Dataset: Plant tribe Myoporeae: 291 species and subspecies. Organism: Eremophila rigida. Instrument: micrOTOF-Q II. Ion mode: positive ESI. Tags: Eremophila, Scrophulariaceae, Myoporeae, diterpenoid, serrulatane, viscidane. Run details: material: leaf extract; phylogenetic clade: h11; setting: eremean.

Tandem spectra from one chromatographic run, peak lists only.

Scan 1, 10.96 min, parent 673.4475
strong (>30%): 149.0961 301.2162 319.2268
medium (5-30%): 302.2187 320.2310 337.2356
weak (<5%): 150.0998 171.1367 203.1454 283.2036 338.2460

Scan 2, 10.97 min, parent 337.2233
strong (>30%): 149.0967 161.1323 301.2167
medium (5-30%): 95.0849 107.0481 107.0843 159.1168 163.1116 175.1098 203.1426 233.1872 255.2074 273.2207 283.2041

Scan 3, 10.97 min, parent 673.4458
strong (>30%): 149.0956 301.2153 319.2259
medium (5-30%): 150.0984 302.2187 320.2283 337.2365
weak (<5%): 171.1351 203.1429 283.2081 321.2305

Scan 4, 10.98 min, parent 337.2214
strong (>30%): 149.0959 161.1321
medium (5-30%): 93.0689 95.0849 107.0481 119.0858 121.1021 175.1136 203.1415 215.1790 255.2093 273.2232 283.2038 301.2151

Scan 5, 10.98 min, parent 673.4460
strong (>30%): 149.0957 301.2163 319.2263
medium (5-30%): 150.0990 302.2169 320.2306 337.2370
weak (<5%): 171.1357 203.1427 283.2055 321.2314 338.2558

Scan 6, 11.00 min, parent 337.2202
strong (>30%): 149.0955 301.2152
medium (5-30%): 95.0859 107.0496 119.0846 121.1012 133.1003 161.1339 175.1115 203.1446 233.1870 255.2095 273.2206 283.2007

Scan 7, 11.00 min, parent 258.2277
strong (>30%): 123.1164 135.1158 149.1326 205.1943
medium (5-30%): 81.0702 93.0696 95.0850 107.0866 109.0986 121.0964 124.1222 145.1009 150.1348 206.1922

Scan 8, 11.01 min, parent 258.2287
strong (>30%): 109.1008 123.1162 135.1162 149.1326 205.1953
medium (5-30%): 81.0690 93.0699 95.0851 97.1033 107.0853 124.1175 136.1174 150.1355 206.1965

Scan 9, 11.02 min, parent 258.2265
strong (>30%): 109.1005 123.1175 135.1152 149.1327 205.1940
medium (5-30%): 81.0705 93.0702 95.0849 97.1002 107.0852 121.0995 124.1171 150.1354 206.1975

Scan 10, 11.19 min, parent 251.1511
strong (>30%): 99.0438
medium (5-30%): 69.0695 71.0483 81.0762 95.0880 109.0339 119.0907 133.1011 145.0995 147.1196 163.1469

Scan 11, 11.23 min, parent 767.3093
strong (>30%): 287.0540 445.2639
medium (5-30%): 149.0961 288.0490 301.2159 319.2315 361.2361 409.2245 427.2490 428.2479 446.2691 463.2668 749.3235 750.3909

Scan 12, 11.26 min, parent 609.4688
strong (>30%): 149.0958 305.2467
medium (5-30%): 150.0990 287.2351 306.2494
weak (<5%): 83.0878 157.1595

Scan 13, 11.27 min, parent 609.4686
strong (>30%): 149.0960 305.2466
medium (5-30%): 150.0995 306.2496
weak (<5%): 157.1580 287.2402

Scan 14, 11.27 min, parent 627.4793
strong (>30%): 149.0963 305.2466
medium (5-30%): 150.0990 287.2370 306.2497 323.2583
weak (<5%): 83.0842 157.1596 247.2024 269.2236 307.2514 324.2590

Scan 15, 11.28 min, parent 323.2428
strong (>30%): 81.0691 83.0853 95.0862 107.0490 107.0849 121.1017 149.0962
medium (5-30%): 93.0696 109.1001 119.0860 133.1006 159.1175 229.1950 287.2369

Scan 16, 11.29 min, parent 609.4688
strong (>30%): 149.0960 305.2468
medium (5-30%): 150.0987 306.2495
weak (<5%): 157.1562 287.2377

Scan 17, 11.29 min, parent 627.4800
strong (>30%): 149.0959 305.2471
medium (5-30%): 150.0992 287.2351 306.2511 323.2575
weak (<5%): 157.1570 324.2607

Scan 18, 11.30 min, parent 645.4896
strong (>30%): 149.0962 305.2467 323.2586
medium (5-30%): 150.0979 247.2050 287.2387 306.2493 324.2631
weak (<5%): 157.1567 229.1967 269.2245 288.2364

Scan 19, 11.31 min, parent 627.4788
strong (>30%): 149.0958 305.2465
medium (5-30%): 150.0995 287.2358 306.2500 323.2551
weak (<5%): 157.1597 324.2621

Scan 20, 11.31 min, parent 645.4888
strong (>30%): 149.0955 305.2471 323.2585
medium (5-30%): 150.0993 247.2043 287.2373 306.2513 324.2604
weak (<5%): 157.1588 229.1950 269.2297 288.2377 307.2517

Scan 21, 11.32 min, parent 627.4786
strong (>30%): 149.0961 305.2470
medium (5-30%): 150.0998 287.2354 306.2497 323.2576
weak (<5%): 157.1601 247.2013 269.2278 324.2608

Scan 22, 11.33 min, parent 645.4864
strong (>30%): 149.0965 305.2479 323.2575
medium (5-30%): 150.0987 247.2062 287.2354 306.2508 324.2623
weak (<5%): 157.1568 229.1891 269.2258 288.2385 307.2543 325.2568

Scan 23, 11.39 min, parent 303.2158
strong (>30%): 107.0494 149.0966
medium (5-30%): 69.0694 81.0693 93.0688 95.0850 105.0696 107.0781 109.0988 121.0641 121.1052 131.0918 161.1348 287.2389

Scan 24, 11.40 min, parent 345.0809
strong (>30%): 149.0979 312.0618 329.0590 330.0710
medium (5-30%): 93.0707 110.0626 149.1438 284.0675 287.0558 295.0570 311.0566 313.0738 315.0512 333.1872

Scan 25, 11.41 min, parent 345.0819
strong (>30%): 287.0515 295.0581 311.0516 312.0634 313.0590 329.0653 330.0725
medium (5-30%): 149.0953 283.0631 284.0714 296.0673 299.0485 315.0453 331.0723

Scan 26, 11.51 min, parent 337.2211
strong (>30%): 277.2184
medium (5-30%): 83.0840 95.0875 107.0800 109.1013 121.1049 147.1154 149.1339 177.1255 195.1359 221.1466 231.2089 278.2211 291.2288

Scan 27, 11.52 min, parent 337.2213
strong (>30%): 277.2160
medium (5-30%): 81.0692 95.0855 107.0847 109.0990 119.0847 121.0985 133.1003 135.1152 153.0914 161.1342 221.1575 231.2056 278.2213

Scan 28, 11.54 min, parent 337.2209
strong (>30%): 277.2153
medium (5-30%): 95.0866 107.0857 109.1031 119.0826 121.1027 123.1150 135.1149 161.1294 173.1225 221.1536 231.2084 273.2152 278.2175

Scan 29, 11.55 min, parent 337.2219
strong (>30%): 277.2166
medium (5-30%): 81.0687 95.0865 107.0851 109.1030 121.1007 135.1156 147.1191 161.1319 195.1383 221.1489 231.2084 278.2190 291.2284

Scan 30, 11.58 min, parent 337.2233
strong (>30%): 277.2144
medium (5-30%): 81.0675 93.0693 107.0866 109.1013 121.1001 125.0931 137.1358 163.1469 191.1600 221.1571 231.2101 278.2194 291.2278
